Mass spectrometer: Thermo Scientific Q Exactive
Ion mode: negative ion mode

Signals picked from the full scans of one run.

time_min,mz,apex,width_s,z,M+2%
5.75,185.082,1.6e5,12,-,-
5.75,119.976,1.0e5,5,-,-
5.75,376.963,9.9e4,2,-,-
5.75,102.056,7.9e4,5,-,-
5.75,157.050,5.9e4,6,-,-
5.75,118.010,5.7e4,6,-,-
5.75,135.971,5.6e4,3,-,-
5.75,100.004,5.2e4,6,-,-
5.76,203.028,2.8e5,2,-,-
5.76,94.981,2.2e5,7,-,-
5.76,265.075,2.0e5,2,-,-
5.76,419.229,1.3e5,2,-,-
5.76,157.123,1.3e5,11,-,-
5.76,163.024,7.2e4,3,-,-
5.77,299.006,3.6e5,4,-,-
5.77,360.989,2.6e5,2,-,-
5.77,225.994,1.9e5,3,-,-
5.77,246.981,1.2e5,2,-,-
5.77,190.015,7.5e4,2,-,-
5.77,122.024,7.2e4,10,-,-
5.77,381.009,2.7e5,5,-,-
5.77,390.001,1.7e5,2,-,-
5.77,264.016,1.5e5,2,-,-
5.78,813.014,3.5e5,6,-,-
5.78,210.000,3.2e5,3,-,-
5.78,82.003,2.5e5,3,-,-
5.78,545.015,2.1e5,3,-,-
5.78,764.026,2.0e5,4,-,-
5.78,139.748,6.8e4,3,-,-
5.79,124.002,3.2e5,12,-,-
5.79,604.014,2.8e5,4,-,-
5.79,203.032,2.4e5,17,-,-
5.79,463.012,2.2e5,5,-,-
5.79,141.286,8.0e4,3,-,-
5.79,635.015,7.0e4,5,-,-
5.80,387.265,2.6e5,4,-,-
5.80,444.985,2.5e5,6,-,-
5.80,305.082,9.2e4,4,-,-
5.81,446.982,7.6e4,4,-,-
5.81,80.926,5.7e4,3,-,-
5.82,198.975,3.1e5,7,-,-
5.82,225.027,3.1e5,15,-,-
5.82,891.525,2.7e5,3,-,-
5.82,851.026,9.2e4,6,-,-
5.83,839.547,3.4e5,2,-,-
5.83,718.046,2.6e5,7,-,-
5.83,306.198,2.0e5,10,-,-
5.83,577.549,8.5e4,13,-,-
5.83,223.916,7.9e4,12,-,-
5.83,142.303,7.4e4,6,-,-
5.84,592.032,1.9e5,6,-,-
5.84,226.027,1.7e5,13,-,-
5.84,715.653,1.7e5,7,-,-
5.84,93.476,6.3e4,4,-,-
5.85,897.499,3.0e5,17,-,-
5.86,633.548,2.6e5,7,-,-
5.86,619.019,2.5e5,5,-,-
5.86,632.530,2.2e5,6,-,-
5.86,714.431,1.4e5,6,-,-
5.86,374.014,9.6e4,11,-,-
5.86,364.979,9.4e4,17,-,-
5.86,224.131,9.0e4,14,-,-
5.87,633.536,2.4e5,8,-,-
5.87,526.987,2.1e5,6,-,-
5.87,691.187,1.8e5,11,-,-
5.87,85.595,8.1e4,10,-,-
5.87,103.040,6.7e4,6,-,-
5.88,768.522,2.6e5,8,-,-
5.88,140.982,1.7e5,12,-,-
5.88,608.991,7.9e4,7,-,-
5.89,388.275,1.6e5,9,-,-
5.89,714.418,8.0e4,4,-,-
5.89,125.993,7.1e4,20,-,-
5.89,470.359,7.0e4,11,-,-
5.90,550.613,2.2e5,6,-,-
5.90,157.012,2.2e5,6,-,-
5.90,282.975,1.6e5,11,-,-
5.90,141.285,1.2e5,3,-,-
5.90,374.006,9.3e4,10,-,-
5.91,973.026,2.6e5,8,-,-
5.91,645.518,2.4e5,4,-,-
5.91,304.967,1.4e5,5,-,-
5.91,769.023,7.8e4,6,-,-
5.91,80.925,5.7e4,3,-,-
5.92,305.082,1.8e5,4,-,-
5.92,97.026,9.0e4,12,-,-
5.92,632.520,8.6e4,6,-,-
5.92,809.523,3.2e5,5,-,-
5.92,128.005,1.5e5,3,-,-
5.93,686.519,2.9e5,7,-,-
5.93,82.003,2.8e5,11,-,-
5.94,553.011,2.1e5,9,-,-
5.94,563.012,8.2e4,10,-,-
5.95,727.520,3.1e5,6,-,-
5.95,141.178,2.6e5,8,-,-
5.95,645.517,2.5e5,3,-,-
5.95,197.043,1.5e5,5,-,-
5.95,139.748,1.1e5,12,-,-
5.96,528.066,3.6e5,16,-,-
5.96,346.019,2.6e5,12,-,-
5.96,140.982,2.5e5,5,-,-
5.96,692.073,2.1e5,4,-,-
5.96,635.015,1.6e5,6,-,-
5.97,545.015,1.5e5,17,-,-
5.97,774.076,1.4e5,4,-,-
5.97,493.994,1.4e5,3,-,-
5.97,143.075,1.4e5,6,-,-
5.98,141.042,3.1e5,6,-,-
5.98,610.069,2.9e5,11,-,-
5.98,591.025,2.9e5,10,-,-
5.98,447.034,1.6e5,4,-,-
5.98,143.071,1.2e5,3,-,-
5.98,575.495,4.1e4,7,-,-
5.99,141.052,2.0e5,5,-,-
5.99,264.016,1.9e5,7,-,-
5.99,130.060,1.8e5,3,-,-
5.99,140.009,1.5e5,11,-,-
5.99,140.749,1.1e5,13,-,-
6.00,932.527,2.0e5,9,-,-
6.00,533.991,1.9e5,3,-,-
6.00,904.008,1.7e5,3,-,-
6.00,687.020,1.3e5,11,-,-
6.01,463.012,2.7e5,15,-,-
6.01,140.857,2.1e5,4,-,-
6.01,986.011,1.3e5,8,-,-
6.01,933.028,1.1e5,4,-,-
6.02,550.621,1.0e5,4,-,-
6.02,305.084,5.4e4,6,-,-
6.03,697.998,3.3e5,4,-,-
6.03,74.024,2.5e5,6,-,-
6.03,944.006,1.4e5,3,-,-
6.03,141.285,1.1e5,6,-,-
6.03,627.018,1.1e5,4,-,-
6.03,283.060,1.0e5,12,-,-
6.03,347.020,5.3e4,5,-,-
6.03,128.045,4.8e4,5,-,-
6.03,97.026,4.5e4,3,-,-
6.04,381.009,3.6e5,16,-,-
6.04,365.032,1.9e5,13,-,-
6.04,143.071,1.7e5,4,-,-
6.04,822.005,1.7e5,12,-,-
6.04,418.325,1.2e5,8,-,-
6.04,142.303,9.8e4,8,-,-
6.04,553.988,4.2e4,6,-,-
6.05,615.995,2.4e5,6,-,-
6.05,780.001,1.5e5,6,-,-
6.06,245.043,3.7e5,6,-,-
6.06,387.267,2.6e5,7,-,-
6.06,575.996,1.5e5,6,-,-
6.06,411.991,9.9e4,9,-,-
6.06,821.502,9.1e4,7,-,-
6.06,141.195,8.6e4,12,-,-
6.06,97.027,4.6e4,6,-,-
6.06,238.994,2.0e5,19,-,-
6.06,171.027,1.3e5,4,-,-
6.06,120.017,1.2e5,4,-,-
6.06,137.061,9.1e4,11,-,-
6.06,143.076,7.6e4,5,-,-
6.07,386.785,2.4e5,5,-,-
6.07,137.991,1.3e5,8,-,-
6.07,135.045,8.6e4,7,-,-
6.07,648.046,6.9e4,10,-,-
6.07,709.978,6.8e4,9,-,-
6.07,879.545,3.7e4,3,-,-
6.07,84.009,3.5e4,5,-,-
6.07,594.989,3.4e4,3,-,-
6.08,283.029,2.8e5,15,-,-
6.08,265.075,2.4e5,10,-,-
6.08,279.092,1.8e5,13,-,-
6.08,141.178,1.7e5,6,-,-
6.08,82.003,1.6e5,7,-,-
6.08,460.330,1.1e5,5,-,-
6.08,844.962,7.4e4,5,-,-
6.08,627.976,7.3e4,3,-,-
6.08,140.749,4.7e4,7,-,-
6.08,534.492,3.8e4,5,-,-
6.08,118.010,3.6e4,10,-,-
6.09,142.996,1.2e5,19,-,-
6.09,122.022,1.2e5,8,-,-
6.09,469.351,9.8e4,6,-,-
6.09,586.974,7.9e4,6,-,-
6.09,155.032,7.4e4,5,-,-
6.09,141.235,7.3e4,6,-,-
6.09,750.980,7.1e4,7,-,-
6.09,211.059,7.0e4,4,-,-
6.09,139.748,6.5e4,6,-,-
6.09,657.497,3.7e4,3,-,-
6.10,668.977,8.1e4,7,-,-
6.10,137.036,6.0e4,3,-,-
6.11,141.125,7.5e4,7,-,-
6.11,532.982,7.3e4,11,-,-
6.11,377.218,7.3e4,3,-,-
6.11,762.961,3.5e4,6,-,-
6.12,320.034,2.4e5,9,-,-
6.12,141.042,2.2e5,4,-,-
6.12,484.040,1.8e5,6,-,-
6.12,246.981,1.7e5,80,-,-
6.12,238.031,1.5e5,9,-,-
6.12,331.176,8.2e4,9,-,-
6.12,194.988,6.7e4,5,-,-
6.12,696.989,6.6e4,5,-,-
6.13,390.001,3.7e5,8,-,-
6.13,225.994,3.4e5,8,-,-
6.13,402.037,2.8e5,7,-,-
6.13,459.327,2.5e5,13,1,-
6.13,328.984,2.1e5,22,-,-
6.13,472.003,1.6e5,7,-,-
6.13,390.294,1.6e5,16,-,-
6.13,99.045,1.4e5,9,-,-
6.13,99.047,1.2e5,33,-,-
6.13,419.229,1.1e5,5,-,-
6.13,197.049,9.0e4,7,-,-
6.13,473.074,8.1e4,3,-,-
6.13,435.223,8.0e4,8,-,-
6.13,491.286,6.8e4,5,-,-
6.13,261.134,6.3e4,2,-,-
6.13,141.285,5.7e4,5,-,-
6.13,403.264,5.6e4,5,-,-
6.13,359.208,5.3e4,5,-,-
6.13,379.234,4.7e4,4,-,-
6.14,361.187,1.3e5,6,-,-
6.14,321.155,1.1e5,5,-,-
6.14,566.043,1.1e5,7,-,-
6.14,433.244,1.1e5,5,-,-
6.14,199.009,1.0e5,7,-,-
6.14,95.050,1.0e5,6,-,-
6.14,180.038,9.4e4,3,-,-
6.14,82.041,8.6e4,203,-,-
6.14,403.234,8.2e4,5,-,-
6.14,554.006,7.5e4,3,-,-
6.14,346.260,7.1e4,5,-,-
6.14,405.213,7.0e4,5,-,-
6.14,131.091,6.7e4,41,-,-
6.14,109.030,6.2e4,5,-,-
6.14,345.192,6.0e4,7,-,-
6.14,301.166,5.7e4,7,-,-
6.14,463.255,5.1e4,5,-,-
6.14,377.182,4.3e4,5,-,-
6.15,307.998,2.5e5,6,-,-
6.15,168.066,1.7e5,7,-,-
6.15,305.161,1.4e5,6,-,-
6.15,375.202,1.1e5,7,-,-
6.15,246.042,1.1e5,8,-,-
6.15,163.024,1.1e5,6,-,-
6.15,352.213,9.5e4,5,-,-
6.15,165.028,9.0e4,3,-,-
6.15,111.045,8.5e4,6,-,-
6.15,519.347,8.4e4,6,-,-
6.15,299.150,8.1e4,9,-,-
6.15,477.270,7.6e4,7,-,-
6.15,239.060,7.0e4,10,-,-
6.15,217.108,6.3e4,6,-,-
6.15,177.092,5.8e4,3,-,-
6.15,142.303,4.7e4,7,-,-
6.15,139.039,4.5e4,7,-,-
6.15,445.244,4.4e4,6,-,-
6.16,155.071,3.2e5,10,-,-
6.16,363.203,2.2e5,9,-,-
6.16,309.068,2.0e5,4,-,-
6.16,379.197,2.0e5,7,-,-
6.16,97.066,1.9e5,9,-,-
6.16,259.091,1.6e5,3,-,-
6.16,317.160,1.3e5,7,-,-
6.16,391.071,1.2e5,3,-,-
6.16,421.244,1.2e5,7,-,-
6.16,333.155,1.1e5,6,-,-
6.16,393.213,9.6e4,5,-,-
6.16,495.281,9.3e4,5,-,-
6.16,391.197,9.3e4,5,-,-
6.16,335.171,8.1e4,7,-,-
6.16,215.065,7.8e4,3,-,-
6.16,165.041,7.3e4,3,-,-
6.16,461.275,6.6e4,5,-,-
6.16,373.187,6.5e4,6,-,-
6.16,337.187,6.4e4,6,-,-
6.16,493.265,6.2e4,4,-,-
6.16,347.171,5.8e4,4,-,-
6.16,417.213,5.8e4,10,-,-
6.16,158.909,5.7e4,7,-,-
6.16,92.034,5.6e4,7,-,-
6.16,167.071,5.3e4,11,-,-
6.16,451.255,5.2e4,5,-,-
6.16,387.202,5.1e4,6,-,-
6.16,153.092,5.0e4,3,-,-
6.16,511.275,4.8e4,3,-,-
6.16,151.061,4.8e4,5,-,-
6.16,303.181,4.6e4,6,-,-
6.16,507.280,4.6e4,3,-,-
6.16,401.218,4.5e4,4,-,-
6.16,105.038,4.4e4,3,-,-
6.16,535.312,4.1e4,5,-,-
6.16,389.218,4.1e4,6,-,-
6.16,333.192,4.1e4,3,-,-
6.16,303.145,4.0e4,7,-,-
6.17,113.061,3.0e5,11,-,-
6.17,311.169,1.8e5,7,-,-
6.17,164.039,1.7e5,13,-,-
6.17,135.045,1.4e5,207,-,-
6.17,437.239,1.2e5,7,-,-
6.17,193.065,8.9e4,3,-,-
6.17,241.108,8.8e4,7,-,-
6.17,150.056,7.8e4,11,-,-
6.17,449.239,7.5e4,4,-,-
6.17,244.130,7.5e4,3,-,-
6.17,453.234,7.2e4,5,-,-
6.17,139.077,5.5e4,7,-,-
6.17,421.208,5.1e4,4,-,-
6.17,97.029,4.9e4,3,-,-
6.17,275.150,4.7e4,6,-,-
6.17,315.145,4.7e4,6,-,-
6.17,349.187,4.6e4,3,-,-
6.17,291.145,4.4e4,11,-,-
6.17,321.192,4.3e4,6,-,-
6.17,196.011,4.2e4,3,-,-
6.17,359.171,4.1e4,5,-,-
6.17,195.103,4.1e4,3,-,-
6.17,316.979,4.0e4,9,-,-
6.17,329.161,3.9e4,4,-,-
6.17,185.076,3.9e4,2,-,-
6.17,319.140,3.8e4,6,-,-
6.17,327.181,3.6e4,5,-,-
6.17,459.260,3.4e4,7,-,-
6.18,230.039,3.4e5,8,-,-
6.18,159.002,2.0e5,6,-,-
6.18,325.184,1.3e5,10,-,-
6.18,110.025,6.5e4,30,-,-
6.18,244.113,5.1e4,4,-,-
6.18,141.052,5.0e4,6,-,-
6.18,129.976,4.7e4,2,-,-
6.18,151.076,4.7e4,3,-,-
6.18,519.316,3.9e4,7,-,-
6.18,435.259,3.9e4,4,-,-
6.18,221.155,3.4e4,5,-,-
6.19,215.051,8.7e4,11,-,-
6.19,213.964,4.7e4,4,-,-
6.19,163.063,4.2e4,3,-,-
6.19,223.045,3.6e4,5,-,-
6.19,339.200,3.4e4,7,-,-
6.19,204.968,3.3e4,17,-,-
6.19,142.966,3.2e4,5,-,-
6.19,225.113,3.1e4,7,-,-
6.20,105.955,2.5e5,7,-,-
6.20,224.166,1.0e5,8,-,-
6.20,163.941,7.1e4,6,-,-
6.20,212.092,4.4e4,5,-,-
6.20,193.108,3.7e4,9,-,-
6.20,163.040,3.3e4,6,-,-
6.21,158.911,7.9e4,19,-,-
6.21,87.020,5.9e4,20,-,-
6.21,139.020,3.5e4,59,-,-
6.21,110.036,3.5e4,18,-,-
6.22,87.009,2.6e5,15,-,-
6.22,145.050,1.0e5,9,-,-
6.22,149.024,6.2e4,47,-,-
6.22,124.052,4.8e4,28,-,-
6.22,598.954,4.0e4,6,-,-
6.22,98.949,3.4e4,16,-,-
6.23,164.042,1.5e5,18,-,-
6.23,148.970,1.0e5,6,-,-
6.23,168.002,5.9e4,9,-,-
6.23,338.999,3.2e4,10,-,-
6.24,123.057,9.1e4,172,-,-
6.24,434.948,4.8e4,15,-,-
6.24,147.963,4.7e4,7,-,-
6.24,94.965,3.4e4,49,-,-
6.24,195.077,3.4e4,16,-,-
6.25,130.061,2.8e5,71,-,-
6.25,103.025,7.5e4,19,-,-
6.25,140.009,3.7e4,7,-,-
6.25,211.134,3.3e4,7,-,-
6.25,112.004,3.1e4,5,-,-
6.25,158.989,1.6e5,28,-,-
6.25,119.976,1.6e5,17,-,-
6.25,450.980,6.9e4,17,-,-
6.25,106.041,5.2e4,16,-,-
6.25,320.092,5.1e4,12,-,-
6.25,97.030,4.6e4,101,-,-
6.25,132.930,4.4e4,35,-,-
6.25,141.055,3.6e4,9,-,-
6.26,253.086,1.1e5,11,-,-
6.26,101.981,1.1e5,8,-,-
6.26,128.045,9.0e4,81,-,-
6.26,236.971,8.0e4,26,-,-
6.26,368.977,7.0e4,14,-,-
6.26,152.919,6.5e4,19,-,-
6.26,161.884,6.2e4,16,-,-
6.26,173.118,3.9e4,26,-,-
6.27,119.947,4.2e4,6,-,-
6.27,160.907,3.9e4,12,-,-
6.27,165.939,3.4e4,7,-,-
6.28,165.038,2.8e5,19,-,-
6.28,117.929,6.9e4,13,-,-
6.28,136.040,5.7e4,33,-,-
6.28,196.073,4.0e4,50,-,-
6.29,158.939,2.7e5,19,-,-
6.29,88.004,2.1e5,22,-,-
6.29,159.939,1.6e5,14,-,-
6.29,164.072,9.6e4,70,-,-
6.29,161.885,8.2e4,10,-,-
6.29,163.988,3.6e4,5,-,-
